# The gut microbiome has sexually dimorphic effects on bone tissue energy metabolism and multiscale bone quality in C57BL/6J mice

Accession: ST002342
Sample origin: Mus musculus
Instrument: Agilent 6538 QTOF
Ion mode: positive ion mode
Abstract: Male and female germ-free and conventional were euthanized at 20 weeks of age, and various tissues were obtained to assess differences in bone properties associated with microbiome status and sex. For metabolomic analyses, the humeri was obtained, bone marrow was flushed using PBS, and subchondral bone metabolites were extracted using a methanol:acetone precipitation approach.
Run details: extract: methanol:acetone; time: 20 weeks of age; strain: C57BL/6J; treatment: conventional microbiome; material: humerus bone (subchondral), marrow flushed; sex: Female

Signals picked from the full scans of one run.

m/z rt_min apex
418.324 6.57 6.8e3
893.610 6.57 6.3e3
895.625 6.57 5.8e3
905.576 6.57 5.4e3
113.935 6.57 4.4e3
823.654 6.59 7.0e3
217.097 6.59 4.6e3
124.998 6.71 6.5e3
747.594 6.73 5.9e3
805.490 6.73 5.8e3
124.175 6.77 3.7e3
137.962 6.80 6.8e3
122.903 6.82 3.2e3
113.939 6.84 4.4e3
123.135 6.84 4.4e3
124.210 6.84 2.4e3
212.140 6.86 3.7e3
124.202 6.86 2.6e3
124.253 6.86 2.5e3
480.338 6.89 6.7e3
164.925 6.89 5.6e3
217.103 6.89 4.2e3
141.933 6.91 2.8e3
601.850 6.93 6.5e3
110.005 6.93 6.3e3
612.312 6.93 4.7e3
566.317 6.96 7.2e3
113.935 6.96 5.3e3
240.095 6.96 5.2e3
281.658 6.98 6.7e3
126.997 6.98 3.7e3
147.087 7.00 6.2e3
217.097 7.00 4.3e3
139.117 7.00 3.4e3
586.304 7.02 5.3e3
596.257 7.02 4.6e3
148.110 7.02 4.6e3
148.529 7.02 4.0e3
580.281 7.02 3.9e3
576.267 7.02 3.7e3
478.320 7.02 3.6e3
603.292 7.02 3.5e3
316.021 7.02 3.2e3
124.994 7.02 2.2e3
494.319 7.05 6.3e3
120.907 7.09 6.6e3
128.960 7.09 4.7e3
623.864 7.11 5.4e3
468.303 7.11 4.5e3
141.957 7.11 4.5e3
509.370 7.11 4.4e3
371.762 7.11 2.4e3
124.191 7.11 2.2e3
124.218 7.11 2.1e3
124.384 7.11 1.5e3
425.224 7.14 6.4e3
116.951 7.14 2.2e3
756.540 7.14 1.7e3
220.100 7.16 3.5e3
121.086 7.16 2.6e3
131.959 7.16 2.3e3
137.917 7.16 1.7e3
120.964 7.18 4.4e3
111.962 7.18 1.7e3
134.093 7.21 3.7e3
453.164 7.21 2.5e3
124.361 7.21 1.6e3
426.315 7.23 2.8e3
160.947 7.23 2.3e3
124.183 7.23 2.3e3
124.194 7.23 2.1e3
124.291 7.23 1.8e3
215.119 7.25 1.5e3
427.321 7.27 3.4e3
226.152 7.27 2.8e3
125.960 7.27 1.9e3
272.873 7.27 1.4e3
318.871 7.30 2.0e3
144.990 7.30 1.6e3
645.875 7.32 4.8e3
120.968 7.32 4.5e3
115.960 7.34 7.2e3
174.148 7.34 3.4e3
104.954 7.36 2.7e3
175.118 7.39 3.0e3
295.188 7.39 2.5e3
161.977 7.39 1.8e3
437.190 7.39 1.4e3
124.163 7.41 3.2e3
124.210 7.41 2.0e3
413.261 7.41 1.8e3
100.932 7.43 2.8e3
193.923 7.43 2.3e3
100.942 7.43 1.7e3
204.884 7.45 7.1e3
214.136 7.45 3.6e3
122.141 7.45 1.7e3
143.995 7.48 6.5e3
142.974 7.48 5.5e3
282.897 7.48 2.2e3
